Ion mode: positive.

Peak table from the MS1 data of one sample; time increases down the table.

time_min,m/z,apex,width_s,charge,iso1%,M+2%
16.46,145.954,9.1e0,8,-,-,-
16.46,579.557,3.4e1,4,-,-,-
16.46,591.557,3.3e1,6,-,-,-
16.46,573.517,3.0e1,5,-,-,-
16.46,184.988,2.8e1,9,-,-,-
16.46,526.537,2.6e1,6,-,-,-
16.46,670.631,2.5e1,5,-,-,-
16.46,749.548,2.5e1,3,-,-,-
16.46,505.447,1.6e1,4,-,-,-
16.46,744.728,1.4e1,8,-,-,-
16.47,563.522,3.6e1,5,-,-,-
16.47,561.517,2.4e1,5,-,-,-
16.47,484.497,2.0e1,2,-,-,-
16.47,250.184,1.6e1,6,-,-,-
16.47,597.505,1.4e1,3,-,-,-
16.47,644.470,1.0e1,6,-,-,-
16.48,583.606,2.6e1,6,-,-,-
16.48,445.326,2.0e1,5,-,-,-
16.48,698.650,2.0e1,5,-,-,-
16.48,728.704,2.0e1,6,-,-,-
16.48,393.306,1.5e1,6,-,-,-
16.48,465.412,1.1e1,5,-,-,-
16.49,406.335,4.8e1,11,1,40,-
16.49,672.630,3.7e1,7,-,-,-
16.49,588.556,3.6e1,10,-,-,-
16.49,633.618,3.6e1,5,-,-,-
16.49,744.591,3.0e1,5,-,-,-
16.49,584.613,2.2e1,5,-,-,-
16.49,558.501,2.0e1,6,-,-,-
16.50,524.521,3.3e1,7,-,-,-
16.50,813.533,2.2e1,6,-,-,-
16.50,518.462,1.8e1,3,-,-,-
16.50,498.510,1.8e1,4,-,-,-
16.50,470.469,1.4e1,5,-,-,-
16.51,616.581,4.5e1,19,-,-,-
16.51,628.579,4.2e1,5,-,-,-
16.51,595.599,4.1e1,5,-,-,-
16.51,621.608,3.7e1,6,-,-,-
16.51,673.644,2.2e1,6,-,-,-
16.52,562.528,4.2e1,8,-,-,-
16.52,702.689,3.1e1,3,-,-,-
16.52,641.571,2.4e1,5,-,-,-
16.52,700.570,2.3e1,4,-,-,-
16.52,217.109,2.3e1,7,-,-,-
16.52,705.513,2.3e1,13,-,-,-
16.52,693.451,2.1e1,2,-,-,-
16.52,520.495,2.0e1,5,-,-,-
16.52,532.483,1.8e1,4,-,-,-
16.52,697.663,1.7e1,4,-,-,-
16.52,406.337,4.9e1,8,1,40,-
16.52,657.603,2.7e1,5,-,-,-
16.52,615.543,2.6e1,4,-,-,-
16.52,624.205,2.4e1,10,-,-,-
16.52,525.513,2.0e1,3,-,-,-
16.52,473.352,2.0e1,8,-,-,-
16.52,497.486,1.5e1,5,-,-,-
16.52,598.515,1.4e1,5,-,-,-
16.52,223.991,1.1e1,8,-,-,-
16.53,610.192,5.1e1,8,-,-,-
16.53,554.565,5.0e1,4,-,-,-
16.53,688.662,3.9e1,7,-,-,-
16.53,565.560,3.1e1,6,-,-,-
16.53,139.988,2.5e1,4,-,-,-
16.53,571.496,2.3e1,6,-,-,-
16.53,102.083,2.2e1,4,-,-,-
16.53,715.625,2.0e1,4,-,-,-
16.53,484.390,2.0e1,4,-,-,-
16.53,699.656,1.4e1,5,-,-,-
16.54,658.623,3.7e1,10,-,-,-
16.54,575.521,2.9e1,5,-,-,-
16.54,655.586,2.7e1,6,-,-,-
16.55,650.648,5.4e1,8,-,-,-
16.55,604.587,5.0e1,3,-,-,-
16.55,536.517,3.9e1,8,-,-,-
16.55,611.190,3.6e1,5,-,-,-
16.55,617.568,3.6e1,5,-,-,-
16.55,649.633,3.6e1,4,-,-,-
16.55,643.585,3.6e1,6,-,-,-
16.55,551.534,3.2e1,6,-,-,-
16.55,537.510,2.7e1,4,-,-,-
16.55,528.553,1.9e1,14,-,-,-
16.55,384.347,1.6e1,4,-,-,-
16.55,626.213,1.4e1,5,-,-,-
16.56,638.657,4.3e1,8,-,-,-
16.56,619.591,3.7e1,6,-,-,-
16.56,637.640,3.2e1,7,-,-,-
16.56,688.680,2.9e1,2,1,62,-
16.56,539.527,2.7e1,4,-,-,-
16.56,575.423,1.9e1,4,-,-,-
16.57,646.623,4.6e1,9,-,-,-
16.57,535.495,2.7e1,2,-,-,-
16.57,740.689,1.6e1,4,-,-,-
16.57,526.422,1.5e1,6,-,-,-
16.57,357.268,3.7e1,9,-,-,-
16.57,401.291,3.4e1,10,-,-,-
16.57,645.602,3.2e1,4,-,-,-
16.57,631.584,3.0e1,5,-,-,-
16.57,706.688,3.0e1,5,-,-,-
16.57,659.607,2.8e1,5,-,-,-
16.57,217.104,2.5e1,4,-,-,-
